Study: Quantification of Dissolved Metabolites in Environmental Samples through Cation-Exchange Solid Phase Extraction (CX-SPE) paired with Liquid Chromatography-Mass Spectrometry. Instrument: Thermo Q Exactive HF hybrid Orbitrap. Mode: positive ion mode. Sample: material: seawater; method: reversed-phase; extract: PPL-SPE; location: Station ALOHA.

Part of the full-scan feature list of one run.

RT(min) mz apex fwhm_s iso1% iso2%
14.48 215.090 2.0e5 166 - -
14.53 131.534 4.1e5 220 - -
14.53 850.252 1.2e5 2 68 73
14.54 91.030 1.4e5 1 - -
14.54 207.018 6.6e4 129 - -
14.60 91.030 1.4e5 4 - -
14.60 139.988 1.8e5 247 - -
14.61 316.155 8.3e4 274 - -
14.62 318.210 2.5e5 3 39 -
14.62 188.564 1.6e5 7 - -
14.62 553.370 1.5e5 3 30 -
14.62 588.503 6.9e4 4 - -
14.62 338.724 8.5e4 2 - -
14.65 103.038 6.0e4 35 - -
14.67 91.030 1.5e5 3 - -
14.70 132.531 1.8e5 146 - -
14.71 112.018 2.3e5 242 - -
14.72 138.091 6.1e4 308 - -
14.75 91.030 1.3e5 3 - -
14.77 233.872 1.1e5 182 - -
14.78 587.549 2.3e5 4 46 -
14.78 610.625 1.5e5 4 40 -
14.78 214.943 1.7e5 306 - -
14.80 132.035 6.1e4 17 - -
14.81 91.030 1.2e5 3 - -
14.85 188.564 1.1e5 38 - -
14.88 762.559 2.6e5 3 52 16
14.88 685.436 1.8e5 3 45 12
14.89 91.030 1.3e5 3 - -
14.93 91.030 1.3e5 2 - -
14.96 91.030 1.3e5 5 - -
14.98 447.348 8.4e4 1 - -
14.99 231.875 1.1e5 164 - -
15.04 91.030 1.2e5 2 - -
15.10 91.030 1.2e5 3 - -
15.10 593.599 2.1e5 5 39 -
15.13 684.204 3.8e5 3 58 36
15.14 91.030 1.2e5 1 - -
15.15 447.347 1.2e5 2 - -
15.17 679.432 1.5e5 3 50 -
15.20 210.113 1.2e5 293 - -
15.23 91.030 1.2e5 7 - -
15.24 110.522 1.2e5 11 - -
15.27 447.348 9.8e4 1 - -
15.30 91.030 1.2e5 3 - -
15.30 291.831 6.7e4 121 - -
15.30 647.460 4.9e5 3 43 10
15.35 230.118 6.0e4 303 - -
15.36 91.030 1.3e5 4 - -
15.40 111.021 4.5e5 47 - -
15.42 91.030 1.2e5 3 - -
15.42 110.522 1.0e5 5 - -
15.44 210.205 7.1e4 279 - -
15.45 91.030 1.2e5 3 - -
15.48 110.522 9.7e4 3 - -
15.51 758.222 2.0e5 3 60 48
15.54 110.522 9.2e4 6 - -
15.56 91.030 1.2e5 9 - -
15.58 258.149 1.2e5 387 - -
15.60 132.048 1.4e5 367 - -
15.63 91.030 1.1e5 2 - -
15.63 110.522 8.0e4 4 - -
15.66 371.093 8.1e4 228 23 -
15.67 107.050 4.4e5 486 - -
15.70 110.522 7.6e4 5 - -
15.73 155.154 2.9e5 337 - -
15.73 568.567 2.8e5 6 - -
15.73 358.980 6.4e4 158 - -
15.75 91.030 1.1e5 79 - -
15.75 569.571 1.1e5 7 - -
15.86 832.241 1.1e5 4 77 65
15.86 110.522 7.2e4 2 - -
15.89 110.522 6.3e4 3 - -
15.92 264.160 1.3e5 301 - -
15.92 152.107 2.5e5 386 - -
15.99 206.154 2.7e5 393 - -
16.00 209.108 1.6e5 361 - -
16.07 101.116 3.2e5 330 - -
16.10 132.102 2.2e5 337 - -
16.22 104.107 6.6e4 146 - -
16.29 596.598 6.8e4 7 46 -
16.30 181.012 1.1e5 93 - -
16.50 475.326 1.5e5 96 - -
16.73 223.989 2.2e5 486 - -
16.73 203.934 6.2e4 103 - -
16.75 824.771 9.8e4 20 68 -
16.78 233.201 1.2e5 202 - -
16.79 162.907 9.5e4 104 - -
16.91 415.212 1.1e5 229 - -
16.93 203.121 6.4e4 240 - -
16.94 268.064 6.8e4 275 - -
17.02 260.149 3.5e5 233 - -
17.07 852.802 9.8e4 24 58 -
17.07 284.041 9.1e4 256 - -
17.08 460.270 8.8e4 170 - -
17.08 187.126 3.0e5 300 - -
17.08 97.084 9.3e4 112 - -
17.17 244.191 7.4e4 187 - -
17.26 229.068 2.3e5 202 - -
17.41 250.178 1.3e5 112 - -
17.41 283.135 7.7e4 112 - -
17.41 228.084 1.7e5 160 - -
17.79 233.111 9.7e4 196 - -
17.82 122.097 3.9e5 208 - -
17.84 397.090 1.1e5 85 - -
17.86 432.239 1.2e5 211 - -
17.87 217.106 6.8e4 87 - -
17.87 214.180 1.0e5 177 - -
17.87 458.197 6.5e4 79 - -
17.87 455.095 6.3e4 79 - -
17.88 395.241 8.7e4 76 - -
17.88 450.140 7.5e4 138 - -
17.89 241.173 8.6e4 169 - -
17.91 94.066 4.7e5 189 - -
17.91 210.113 6.2e4 7 - -
17.92 437.215 7.8e4 69 - -
17.93 214.122 7.8e4 140 - -
17.93 146.980 2.8e5 203 - -
17.94 226.200 3.8e5 164 - -
17.94 108.081 2.1e5 175 - -
17.94 200.147 1.3e5 163 - -
17.94 365.230 8.3e4 74 - -
17.94 250.090 6.2e4 159 - -
17.96 137.107 3.0e5 1 - -
17.97 114.092 4.4e5 1 - -
17.97 160.074 4.1e5 1 - -
17.97 247.167 1.7e5 1 - -
17.97 106.053 1.7e5 2 - -
17.97 153.102 1.5e5 2 - -
17.97 247.130 1.4e5 1 - -
17.97 133.063 3.6e5 1 - -
17.97 110.522 1.0e5 1 - -
